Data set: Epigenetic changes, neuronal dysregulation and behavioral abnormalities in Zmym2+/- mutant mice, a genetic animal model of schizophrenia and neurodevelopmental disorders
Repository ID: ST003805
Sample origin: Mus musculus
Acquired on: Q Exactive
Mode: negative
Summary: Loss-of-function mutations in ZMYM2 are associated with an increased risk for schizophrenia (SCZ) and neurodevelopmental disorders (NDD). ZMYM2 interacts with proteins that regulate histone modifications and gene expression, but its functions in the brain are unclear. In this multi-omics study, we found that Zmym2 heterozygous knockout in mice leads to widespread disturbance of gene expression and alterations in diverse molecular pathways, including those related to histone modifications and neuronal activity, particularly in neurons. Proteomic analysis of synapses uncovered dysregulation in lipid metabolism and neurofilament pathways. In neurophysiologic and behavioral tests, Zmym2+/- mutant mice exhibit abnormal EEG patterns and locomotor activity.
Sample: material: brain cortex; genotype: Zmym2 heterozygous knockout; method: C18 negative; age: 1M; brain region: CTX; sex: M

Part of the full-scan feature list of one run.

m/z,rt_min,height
96.960,10.23,9.3e6
96.960,10.29,8.9e6
96.960,10.36,9.9e6
116.928,10.48,3.0e7
96.960,10.48,9.1e6
96.960,10.60,8.8e6
96.960,10.62,9.0e6
96.960,10.66,9.1e6
96.960,10.72,9.0e6
96.960,10.77,9.1e6
96.960,10.87,8.6e6
524.277,10.89,1.5e7
500.277,10.90,8.3e6
612.329,10.94,3.4e6
96.960,10.94,8.3e6
588.329,10.95,6.3e6
96.960,11.04,8.1e6
624.202,11.06,3.1e6
524.277,11.07,7.3e7
592.264,11.07,3.3e6
500.277,11.10,3.4e7
612.329,11.11,8.7e6
588.329,11.15,1.3e7
116.928,11.18,3.4e7
146.966,11.18,8.3e6
96.960,11.18,8.1e6
117.928,11.18,4.0e6
96.960,11.21,7.7e6
452.277,11.25,4.8e6
96.960,11.28,7.4e6
540.330,11.31,2.7e7
96.960,11.33,7.4e6
96.960,11.36,6.7e6
96.960,11.37,7.7e6
96.960,11.49,7.8e6
452.278,11.52,3.0e7
540.329,11.58,1.2e8
557.319,11.58,1.0e7
612.259,11.58,6.2e6
480.308,11.58,5.3e6
554.345,11.58,5.1e6
608.316,11.58,3.8e6
530.301,11.58,3.6e6
96.960,11.65,6.5e6
478.293,11.67,3.9e6
566.345,11.72,8.7e6
96.960,11.75,6.9e6
96.960,11.80,6.9e6
96.960,11.81,6.4e6
478.293,11.91,1.9e7
436.282,11.93,1.4e7
96.960,11.94,6.2e6
566.345,11.97,3.0e7
583.335,11.97,3.1e6
96.960,12.00,5.9e6
528.308,12.10,6.7e6
96.960,12.23,5.8e6
96.960,12.25,5.8e6
462.298,12.29,4.4e6
96.960,12.33,5.8e6
96.960,12.39,5.6e6
117.928,12.39,3.7e6
96.960,12.45,5.3e6
96.960,12.56,5.1e6
480.309,12.66,8.0e6
96.960,12.66,4.7e6
568.361,12.70,5.2e6
96.960,12.71,4.9e6
96.960,12.76,4.7e6
96.960,12.84,4.5e6
250.144,12.87,3.7e6
480.309,12.93,3.8e7
568.361,12.98,2.9e7
276.160,13.04,4.3e6
96.960,13.05,4.3e6
96.960,13.08,3.9e6
96.960,13.13,4.0e6
96.960,13.14,4.1e6
106.041,13.27,3.2e6
96.960,13.30,3.9e6
96.960,13.32,3.6e6
106.041,13.34,3.0e6
464.314,13.35,7.0e6
96.960,13.37,3.8e6
96.960,13.48,3.5e6
96.960,13.54,3.5e6
106.041,13.57,3.4e6
804.575,13.58,3.7e6
106.041,13.66,3.6e6
96.960,13.72,3.1e6
106.041,13.75,3.6e6
301.217,13.81,4.7e6
106.041,13.84,3.4e6
106.041,13.90,3.9e6
106.041,13.94,9.9e6
106.041,14.03,5.0e6
227.201,14.04,5.5e6
106.041,14.08,3.7e6
106.041,14.11,3.6e6
106.041,14.14,7.3e6
106.041,14.19,8.9e6
106.041,14.21,3.6e6
327.233,14.32,1.6e8
134.894,14.32,5.0e6
395.219,14.32,3.4e6
655.471,14.32,3.3e6
253.217,14.34,8.9e6
106.041,14.36,1.0e7
106.041,14.39,3.5e6
106.041,14.41,7.7e6
253.217,14.46,4.0e6
121.999,14.48,3.0e6
371.219,14.49,3.8e6
303.233,14.51,2.5e8
403.157,14.51,4.6e6
134.894,14.52,1.0e7
607.471,14.52,5.9e6
136.891,14.52,3.5e6
106.041,14.53,9.9e6
134.894,14.53,6.8e6
106.041,14.59,1.3e7
106.041,14.65,5.9e6
121.999,14.65,4.2e6
280.236,14.66,6.1e6
134.894,14.66,3.5e6
279.232,14.67,3.1e7
106.041,14.67,3.5e7
107.036,14.67,4.2e6
117.928,14.69,7.8e6
134.894,14.69,3.8e6
329.248,14.69,4.2e6
150.997,14.77,3.6e6
106.041,14.82,7.9e6
121.999,14.84,5.6e6
106.041,14.86,1.1e7
114.934,14.86,3.8e6
106.041,14.90,8.9e6
116.928,14.90,8.2e7
117.928,14.90,9.0e6
121.999,14.90,6.5e6
134.894,14.90,4.8e6
114.934,14.90,3.9e6
106.041,14.93,7.3e6
107.036,14.95,5.2e6
121.999,14.98,7.2e6
106.041,14.98,6.2e6
305.248,15.00,5.9e6
106.041,15.01,4.8e6
117.928,15.02,9.1e6
114.934,15.02,4.1e6
134.894,15.04,9.9e6
136.891,15.04,3.4e6
212.075,15.08,3.7e6
117.928,15.11,8.9e6
134.894,15.11,3.9e6
106.004,15.12,4.9e6
106.041,15.13,1.4e7
114.934,15.16,3.5e6
106.041,15.19,3.9e6
114.934,15.21,3.6e6
116.928,15.23,8.0e7
117.928,15.23,9.3e6
151.014,15.23,8.9e6
114.934,15.23,4.1e6
134.894,15.23,4.1e6
212.075,15.25,3.8e6
106.041,15.26,1.5e7
107.036,15.26,4.0e6
136.891,15.26,3.4e6
151.014,15.27,8.6e6
255.232,15.28,1.1e7
134.894,15.28,1.4e7
136.891,15.29,4.4e6
115.921,15.30,5.7e6
114.934,15.30,3.7e6
106.041,15.31,1.6e7
107.036,15.31,4.4e6
121.999,15.34,1.0e7
149.994,15.35,1.4e8
106.041,15.35,5.1e6
134.894,15.40,4.4e6
149.994,15.41,1.5e8
106.041,15.43,1.0e7
114.934,15.43,3.9e6
151.014,15.45,9.3e6
121.999,15.45,1.1e7
114.934,15.45,3.3e6
121.999,15.47,1.2e7
149.994,15.48,1.7e8
186.970,15.48,1.0e7
161.913,15.48,6.1e6
106.041,15.48,8.7e6
281.248,15.48,6.0e6
121.999,15.50,1.2e7
149.994,15.50,1.6e8
106.041,15.55,5.0e6
106.041,15.57,4.4e6
121.999,15.61,1.5e7
146.011,15.61,3.4e6
136.891,15.61,3.3e6
